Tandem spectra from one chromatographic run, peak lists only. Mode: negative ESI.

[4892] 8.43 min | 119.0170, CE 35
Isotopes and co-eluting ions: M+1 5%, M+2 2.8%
Main peaks (over 15%): 59.0134

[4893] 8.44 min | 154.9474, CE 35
Main peaks (over 15%): 59.0134

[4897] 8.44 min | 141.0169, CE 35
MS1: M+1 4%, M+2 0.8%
Main peaks (over 15%): 59.0134

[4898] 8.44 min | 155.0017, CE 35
Main peaks (over 15%): 59.0134

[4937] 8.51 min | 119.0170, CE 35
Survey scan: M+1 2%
Main peaks (over 15%): 59.0134

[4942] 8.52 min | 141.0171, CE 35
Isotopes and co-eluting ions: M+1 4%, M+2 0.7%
Main peaks (over 15%): 59.0134

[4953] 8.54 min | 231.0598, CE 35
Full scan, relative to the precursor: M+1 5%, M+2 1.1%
Main peaks (over 15%): 74.0243; 104.0347

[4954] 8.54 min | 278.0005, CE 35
Main peaks (over 15%): 74.0243; 104.0348

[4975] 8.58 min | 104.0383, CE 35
Main peaks (over 15%): 74.0243; 104.0348

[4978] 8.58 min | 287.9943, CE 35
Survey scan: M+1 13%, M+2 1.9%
Main peaks (over 15%): 59.0134

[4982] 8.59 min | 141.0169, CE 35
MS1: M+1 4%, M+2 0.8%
Main peaks (over 15%): 59.0134

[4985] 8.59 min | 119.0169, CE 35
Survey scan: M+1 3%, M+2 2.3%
Main peaks (over 15%): 59.0134

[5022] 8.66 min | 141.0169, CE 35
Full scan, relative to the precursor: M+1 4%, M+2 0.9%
Main peaks (over 15%): 59.0134

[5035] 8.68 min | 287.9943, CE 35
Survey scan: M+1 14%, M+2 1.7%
Main peaks (over 15%): 59.0134 | Other peaks (up to 15%): 68.9953; 112.9850

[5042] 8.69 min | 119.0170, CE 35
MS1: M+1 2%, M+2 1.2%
Main peaks (over 15%): 59.0134

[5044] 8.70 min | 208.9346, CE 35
Main peaks (over 15%): 68.9954; 112.9850 | Other peaks (up to 15%): 44.9979; 59.0136; 87.0085

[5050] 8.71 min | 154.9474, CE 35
Main peaks (over 15%): 59.0135

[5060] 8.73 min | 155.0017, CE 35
Main peaks (over 15%): 59.0134

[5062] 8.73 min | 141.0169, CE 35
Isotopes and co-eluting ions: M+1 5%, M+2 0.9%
Main peaks (over 15%): 59.0134

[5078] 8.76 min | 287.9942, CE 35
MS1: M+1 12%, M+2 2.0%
Main peaks (over 15%): 59.0134 | Other peaks (up to 15%): 112.9850

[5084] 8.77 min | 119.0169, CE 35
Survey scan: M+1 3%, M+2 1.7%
Main peaks (over 15%): 59.0134

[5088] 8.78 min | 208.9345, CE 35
Main peaks (over 15%): 68.9954; 112.9850 | Other peaks (up to 15%): 59.0134

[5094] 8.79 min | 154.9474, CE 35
Main peaks (over 15%): 59.0134

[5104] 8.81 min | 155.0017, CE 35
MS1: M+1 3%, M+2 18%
Main peaks (over 15%): 59.0134

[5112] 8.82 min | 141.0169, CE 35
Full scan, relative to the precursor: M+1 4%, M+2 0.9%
Main peaks (over 15%): 59.0134

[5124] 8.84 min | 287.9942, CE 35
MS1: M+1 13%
Main peaks (over 15%): 59.0134

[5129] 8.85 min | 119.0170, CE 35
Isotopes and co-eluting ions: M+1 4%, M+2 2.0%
Main peaks (over 15%): 59.0134

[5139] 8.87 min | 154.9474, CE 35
Main peaks (over 15%): 59.0134

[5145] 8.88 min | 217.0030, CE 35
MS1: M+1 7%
Main peaks (over 15%): 59.0134 | Other peaks (up to 15%): 61.9880; 174.9918

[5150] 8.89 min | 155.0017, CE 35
Main peaks (over 15%): 59.0135

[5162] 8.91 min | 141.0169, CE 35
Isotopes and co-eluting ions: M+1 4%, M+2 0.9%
Main peaks (over 15%): 59.0134

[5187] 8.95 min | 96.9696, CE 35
Main peaks (over 15%): 78.9586 | Other peaks (up to 15%): 96.9691

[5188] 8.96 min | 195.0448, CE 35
Main peaks (over 15%): 78.9586; 96.9692 | Other peaks (up to 15%): 88.0479; 89.0209; 113.0209; 114.0271

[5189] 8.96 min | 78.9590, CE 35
Main peaks (over 15%): 78.9586 | Other peaks (up to 15%): 62.9637

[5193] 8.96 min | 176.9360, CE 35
Main peaks (over 15%): 78.9586

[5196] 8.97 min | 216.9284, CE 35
Main peaks (over 15%): 78.9586; 96.9692 | Other peaks (up to 15%): 59.0135

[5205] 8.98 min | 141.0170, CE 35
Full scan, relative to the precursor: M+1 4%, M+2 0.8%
Main peaks (over 15%): 59.0134

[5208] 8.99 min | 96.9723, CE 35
Main peaks (over 15%): 78.9586 | Other peaks (up to 15%): 96.9691

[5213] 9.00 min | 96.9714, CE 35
Main peaks (over 15%): 78.9586 | Other peaks (up to 15%): 96.9692

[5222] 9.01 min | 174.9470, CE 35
Main peaks (over 15%): 68.9954; 78.9586

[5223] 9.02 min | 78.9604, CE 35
Main peaks (over 15%): 78.9586 | Other peaks (up to 15%): 60.0168; 62.9637

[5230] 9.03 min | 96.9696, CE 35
Main peaks (over 15%): 78.9586 | Other peaks (up to 15%): 96.9692

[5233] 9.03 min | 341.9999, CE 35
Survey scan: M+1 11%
Main peaks (over 15%): 68.9954; 112.9851; 139.9638; 140.9716; 154.9872; 182.9456; 198.9769; 201.9641; 210.0293; 224.9799; 243.9984; 254.0191; 298.0089; 341.9986

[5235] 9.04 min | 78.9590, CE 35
Main peaks (over 15%): 78.9586 | Other peaks (up to 15%): 44.0545; 60.0169; 61.0178; 62.9637

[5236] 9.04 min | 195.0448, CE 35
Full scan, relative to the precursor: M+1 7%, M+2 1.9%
Main peaks (over 15%): 78.9586; 88.0146; 88.0479; 89.0209; 96.9692; 112.0145; 113.0208; 114.0270 | Other peaks (up to 15%): 60.0530; 61.0593; 75.0084; 87.0416; 89.0542; 90.0271

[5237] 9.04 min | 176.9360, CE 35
Main peaks (over 15%): 78.9586 | Other peaks (up to 15%): 59.0134

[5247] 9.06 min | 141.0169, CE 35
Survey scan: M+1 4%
Main peaks (over 15%): 59.0134

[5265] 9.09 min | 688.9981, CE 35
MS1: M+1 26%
Main peaks (over 15%): 212.0246; 256.0144; 300.0042; 343.9938 | Other peaks (up to 15%): 184.9410; 200.9723; 227.9832; 245.9937

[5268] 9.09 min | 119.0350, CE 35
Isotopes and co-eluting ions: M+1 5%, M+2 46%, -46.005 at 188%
Main peaks (over 15%): 59.0134

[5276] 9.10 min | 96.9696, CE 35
Main peaks (over 15%): 78.9586 | Other peaks (up to 15%): 96.9691

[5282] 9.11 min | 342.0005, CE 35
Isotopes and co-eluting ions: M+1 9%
Main peaks (over 15%): 139.9637; 140.9716; 154.9872; 181.9981; 182.9456; 198.9768; 201.9640; 210.0292; 224.9798; 225.9880; 243.9981; 254.0190; 298.0087; 341.9982

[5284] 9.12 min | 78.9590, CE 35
Main peaks (over 15%): 78.9586 | Other peaks (up to 15%): 43.1747; 46.0834; 50.7277; 51.2749; 53.1440; 55.8654; 62.0010; 62.9636; 70.8549; 72.9548

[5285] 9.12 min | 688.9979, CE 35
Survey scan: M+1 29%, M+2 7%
Main peaks (over 15%): 212.0245; 256.0143; 300.0042; 301.0069; 343.9938; 344.9963 | Other peaks (up to 15%): 184.9410; 200.9722; 213.0272; 227.9830; 245.9936; 257.0171

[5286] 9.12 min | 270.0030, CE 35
Main peaks (over 15%): 65.0336; 67.8804; 70.8827; 91.1227; 93.0455; 109.9417; 110.9494; 163.9758; 165.9915; 181.9863; 223.9972

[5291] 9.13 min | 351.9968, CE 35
Main peaks (over 15%): 93.9940; 97.9877; 99.8610; 119.8732; 145.8775; 173.9143; 177.9934; 220.0268; 263.0005; 264.0164; 304.2195; 323.6830

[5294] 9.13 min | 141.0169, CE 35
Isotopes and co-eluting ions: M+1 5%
Main peaks (over 15%): 59.0134

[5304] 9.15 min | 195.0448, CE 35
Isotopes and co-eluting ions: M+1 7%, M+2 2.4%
Main peaks (over 15%): 60.0530; 61.0564; 62.0627; 88.0146; 88.0479; 89.0182; 89.0209; 89.0512; 90.0242; 90.0274; 90.0576; 113.0178; 114.0241; 115.0304

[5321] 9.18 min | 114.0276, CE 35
Main peaks (over 15%): 41.9981; 42.0092; 68.9953; 68.9977; 69.9987; 114.0271 | Other peaks (up to 15%): 41.0028; 41.0362; 42.0424; 54.0274; 81.9443

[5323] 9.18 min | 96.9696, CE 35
Main peaks (over 15%): 78.9586 | Other peaks (up to 15%): 96.9691

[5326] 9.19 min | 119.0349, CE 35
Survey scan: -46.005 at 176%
Main peaks (over 15%): 59.0134

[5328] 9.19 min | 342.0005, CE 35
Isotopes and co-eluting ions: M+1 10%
Main peaks (over 15%): 105.9457; 139.9637; 140.9716; 154.9872; 182.9455; 198.9769; 201.9638; 210.0290; 224.9799; 225.9876; 243.9980; 254.0190; 298.0088; 341.9983

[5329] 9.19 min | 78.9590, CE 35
Main peaks (over 15%): 78.9586 | Other peaks (up to 15%): 45.9474; 47.0009; 50.6444; 51.2062; 51.6975; 52.8591; 54.5687; 59.7969; 60.0169; 61.0178; 62.9638; 65.4843; 66.1238

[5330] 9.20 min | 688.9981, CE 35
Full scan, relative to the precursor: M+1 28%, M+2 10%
Main peaks (over 15%): 212.0246; 256.0143; 300.0042; 343.9938 | Other peaks (up to 15%): 184.9410; 227.9831; 245.9936

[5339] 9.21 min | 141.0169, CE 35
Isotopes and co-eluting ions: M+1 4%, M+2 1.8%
Main peaks (over 15%): 59.0134

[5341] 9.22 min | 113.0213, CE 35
Main peaks (over 15%): 68.9954

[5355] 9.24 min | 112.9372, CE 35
Main peaks (over 15%): 68.9954 | Other peaks (up to 15%): 79.9569; 112.9367

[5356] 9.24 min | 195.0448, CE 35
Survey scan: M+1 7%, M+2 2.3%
Main peaks (over 15%): 60.0530; 61.0564; 61.0593; 62.0626; 88.0145; 88.0479; 89.0180; 89.0209; 89.0512; 90.0242; 90.0575; 113.0178; 114.0241; 115.0304

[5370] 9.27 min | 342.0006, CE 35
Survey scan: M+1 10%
Main peaks (over 15%): 110.9610; 139.9638; 140.9715; 154.9872; 182.9455; 198.9767; 201.9639; 210.0290; 224.9797; 225.9881; 243.9983; 254.0188; 298.0091; 341.9983

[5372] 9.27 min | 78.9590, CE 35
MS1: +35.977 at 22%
Main peaks (over 15%): 78.9586 | Other peaks (up to 15%): 41.1163; 43.1554; 49.9403; 50.7283; 60.0169; 61.0178; 62.9638; 64.1002; 74.6125

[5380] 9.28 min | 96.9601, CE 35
Main peaks (over 15%): 78.9587; 79.9569; 96.9596

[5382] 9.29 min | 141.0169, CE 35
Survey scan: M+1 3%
Main peaks (over 15%): 59.0134

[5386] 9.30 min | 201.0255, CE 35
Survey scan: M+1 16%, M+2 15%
Main peaks (over 15%): 59.0134

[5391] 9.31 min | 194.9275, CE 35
Main peaks (over 15%): 88.0147; 88.0479; 89.0209; 96.9596; 112.0146; 113.0208; 114.0271 | Other peaks (up to 15%): 60.0530; 61.0593; 87.0417; 89.0542; 90.0272

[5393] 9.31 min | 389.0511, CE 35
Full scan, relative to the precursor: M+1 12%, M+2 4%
Main peaks (over 15%): 96.9596

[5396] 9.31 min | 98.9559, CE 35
Main peaks (over 15%): 81.9527; 98.9554 | Other peaks (up to 15%): 79.9569

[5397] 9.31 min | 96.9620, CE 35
Main peaks (over 15%): 79.9570; 96.9596 | Other peaks (up to 15%): 78.9587

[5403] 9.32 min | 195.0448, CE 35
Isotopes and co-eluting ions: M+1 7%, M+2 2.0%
Main peaks (over 15%): 60.0530; 61.0593; 87.0417; 88.0146; 88.0479; 89.0209; 89.0542; 90.0271; 96.9596; 112.0145; 113.0208; 114.0270 | Other peaks (up to 15%): 42.0092; 59.0467

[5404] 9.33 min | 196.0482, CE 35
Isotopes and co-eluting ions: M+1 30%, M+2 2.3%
Main peaks (over 15%): 60.0530; 61.0563; 61.0593; 62.0626; 88.0146; 88.0479; 89.0182; 89.0209; 89.0513; 90.0242; 90.0575; 113.0179; 114.0241; 115.0304

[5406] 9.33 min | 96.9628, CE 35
Main peaks (over 15%): 78.9587; 79.9569; 96.9596

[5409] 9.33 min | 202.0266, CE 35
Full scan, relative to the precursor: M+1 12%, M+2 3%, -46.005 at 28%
Main peaks (over 15%): 59.0134 | Other peaks (up to 15%): 60.0168

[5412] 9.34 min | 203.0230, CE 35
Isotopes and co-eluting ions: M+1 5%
Main peaks (over 15%): 59.0134

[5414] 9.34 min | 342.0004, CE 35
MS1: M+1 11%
Main peaks (over 15%): 94.9662; 139.9637; 140.9715; 154.9871; 181.9982; 182.9455; 198.9768; 201.9638; 210.0290; 224.9797; 225.9878; 243.9982; 254.0189; 298.0089

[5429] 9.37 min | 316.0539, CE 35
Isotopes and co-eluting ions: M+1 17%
Main peaks (over 15%): 87.0273; 119.0014; 130.0174; 146.0120; 148.0279; 149.0311; 149.0695; 174.0071; 204.0717; 244.0686; 246.1675; 265.8582; 270.0486; 316.0542

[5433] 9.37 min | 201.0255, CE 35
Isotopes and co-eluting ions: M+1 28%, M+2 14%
Main peaks (over 15%): 59.0134

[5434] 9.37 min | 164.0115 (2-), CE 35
Main peaks (over 15%): 164.0109 | Other peaks (up to 15%): 70.5493; 103.9199; 132.9816; 141.9819; 147.0449; 159.9684; 159.9931; 160.9767; 174.9921; 178.2998; 186.9788; 186.9924; 254.9932

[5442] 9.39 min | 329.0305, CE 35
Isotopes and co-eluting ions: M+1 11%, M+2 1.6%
Main peaks (over 15%): 61.9893; 81.9920; 83.0855; 131.8948; 160.9005; 174.0080; 185.9717; 187.9668; 209.7655; 221.1873

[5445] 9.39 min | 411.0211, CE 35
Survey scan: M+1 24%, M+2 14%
Main peaks (over 15%): 59.0134; 117.0038; 140.0197; 186.0250; 209.0410; 232.9825; 267.0461; 274.9926; 313.0518; 411.0201 | Other peaks (up to 15%): 126.0042; 183.0621; 241.0674; 241.9827

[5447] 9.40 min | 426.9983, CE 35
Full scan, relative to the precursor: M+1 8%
Main peaks (over 15%): 185.9713; 214.0024; 283.0235; 290.9703; 301.0348; 311.0188; 317.9811; 329.0294; 426.9968 | Other peaks (up to 15%): 141.9816; 187.9869; 202.0025; 225.0187; 248.9592

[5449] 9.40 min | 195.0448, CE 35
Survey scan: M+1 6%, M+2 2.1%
Main peaks (over 15%): 60.0530; 61.0593; 87.0416; 88.0146; 88.0479; 89.0208; 89.0541; 90.0271; 112.0145; 113.0208; 114.0270 | Other peaks (up to 15%): 42.0091; 44.0248; 59.0467

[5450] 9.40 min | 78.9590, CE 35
Main peaks (over 15%): 78.9586 | Other peaks (up to 15%): 42.7110; 50.7284; 62.1770; 62.9639; 71.2428; 71.3170

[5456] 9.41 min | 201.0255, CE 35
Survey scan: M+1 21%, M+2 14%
Main peaks (over 15%): 59.0134 | Other peaks (up to 15%): 60.0168

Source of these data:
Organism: Homo sapiens
Acquired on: Thermo Orbitrap Fusion Lumos Tribrid
Preparation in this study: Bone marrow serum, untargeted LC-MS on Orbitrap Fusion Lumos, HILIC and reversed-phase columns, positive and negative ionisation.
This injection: clinical group: leukemia, short-term responder to CD19 CAR T therapy; material: bone marrow serum; treatment: CD19 CAR T cell therapy; time: day 28 after CAR T infusion; method: HILIC negative
Project: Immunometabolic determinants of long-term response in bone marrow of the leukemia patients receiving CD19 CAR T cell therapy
